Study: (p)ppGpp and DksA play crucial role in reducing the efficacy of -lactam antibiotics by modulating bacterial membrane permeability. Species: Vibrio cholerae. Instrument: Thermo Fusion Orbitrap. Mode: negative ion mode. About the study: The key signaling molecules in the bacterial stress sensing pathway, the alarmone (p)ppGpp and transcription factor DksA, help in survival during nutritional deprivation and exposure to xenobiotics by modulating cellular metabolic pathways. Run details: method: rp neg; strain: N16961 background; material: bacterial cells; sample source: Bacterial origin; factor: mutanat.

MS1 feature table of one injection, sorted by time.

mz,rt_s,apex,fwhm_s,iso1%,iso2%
163.9413,28,1.7e4,14,-,-
261.8511,28,1.2e4,9,-,-
320.8646,28,1.2e4,12,-,-
257.8193,28,1.1e4,11,-,-
416.8470,28,1.1e4,14,-,-
130.9440,28,8.9e3,11,-,-
256.8933,28,8.1e3,12,-,-
377.8440,28,7.6e3,9,-,-
311.8520,28,7.3e3,14,-,-
292.9090,28,6.4e3,14,-,-
195.8109,28,5.2e3,7,-,-
289.8857,28,4.8e3,9,-,-
218.8538,28,4.6e3,9,-,-
295.9055,28,4.4e3,14,-,-
246.8645,28,4.3e3,11,-,-
388.8005,28,3.7e3,11,-,-
162.9331,28,3.2e3,12,-,-
173.9261,30,3.0e4,7,-,-
197.9024,30,2.9e4,11,-,-
114.9339,30,2.6e4,14,-,-
219.8454,30,2.4e4,9,-,-
205.8397,30,2.2e4,7,-,-
227.8944,30,2.1e4,11,-,-
205.9359,30,1.8e4,12,-,-
267.8481,30,1.6e4,7,-,-
91.0143,30,1.5e4,25,-,-
224.9214,30,1.4e4,14,-,-
221.8425,30,1.4e4,9,-,-
255.8222,30,1.4e4,9,-,-
199.8994,30,1.0e4,11,-,-
242.8876,30,9.5e3,9,-,-
323.9003,30,9.4e3,12,-,-
236.9265,30,8.6e3,12,-,-
162.8933,30,5.3e3,25,-,-
208.9317,30,5.2e3,12,-,-
159.8937,30,5.1e3,14,-,-
306.9096,31,3.8e4,5,-,-
365.8857,31,3.5e4,7,-,-
100.9334,31,3.3e4,7,-,-
144.9233,31,3.1e4,11,-,-
129.9362,31,2.8e4,7,-,-
114.9886,31,2.5e4,5,-,-
166.9243,31,1.6e4,5,-,-
132.9233,31,1.4e4,7,-,-
116.9207,31,6.6e3,7,-,-
184.9159,33,3.5e4,5,-,-
367.9066,33,2.2e4,7,-,-
173.0067,33,1.7e4,9,-,-
157.0117,33,1.2e4,7,-,-
318.9784,40,3.5e4,9,-,-
198.9179,42,3.8e4,5,-,-
167.8367,42,2.3e4,7,-,-
164.8391,42,2.0e4,5,-,-
98.9737,42,2.0e4,9,-,-
169.8336,42,1.5e4,9,-,-
252.9048,42,1.4e4,12,-,-
166.8331,42,1.4e4,14,-,-
162.8421,44,3.3e4,9,-,-
196.8949,46,2.6e4,9,-,-
166.8349,46,1.3e4,9,-,-
587.0301,46,1.2e4,14,-,-
161.8423,46,1.2e4,16,-,-
207.0511,46,1.1e4,11,-,-
437.0415,47,3.6e4,5,-,-
601.1394,47,2.9e4,5,-,-
272.0002,47,2.5e4,9,-,-
161.0455,47,2.4e4,9,-,-
497.0449,47,2.2e4,7,-,-
154.8984,47,1.3e4,12,-,-
629.0601,47,1.3e4,9,-,-
609.0830,47,1.2e4,9,-,-
168.9489,47,1.1e4,25,-,-
211.8309,47,9.0e3,14,-,-
174.8871,47,8.8e3,19,-,-
694.9630,47,8.4e3,9,-,-
199.0378,47,8.3e3,16,-,-
211.8741,47,7.6e3,9,-,-
110.9578,49,3.8e4,7,-,-
440.0715,49,3.6e4,7,-,-
283.0786,49,3.4e4,5,-,-
125.8730,49,3.2e4,34,-,-
135.9018,49,2.7e4,87,-,-
274.1048,49,2.2e4,9,-,-
181.0718,49,2.0e4,9,-,-
658.9861,49,1.6e4,12,-,-
334.1258,49,1.6e4,5,-,-
179.8419,49,1.5e4,18,-,-
665.2157,49,1.3e4,7,-,-
177.8447,49,1.3e4,27,-,-
382.9846,49,1.2e4,9,-,-
184.9858,49,1.2e4,11,-,-
231.8633,49,1.1e4,14,-,-
353.9958,49,1.0e4,11,-,-
218.0671,49,9.3e3,11,-,-
142.0508,49,8.9e3,12,-,-
219.8627,49,8.3e3,12,-,-
209.0667,49,8.2e3,34,-,-
368.9996,49,8.2e3,42,-,-
402.9952,49,5.6e3,19,-,-
163.8469,51,3.7e4,25,-,-
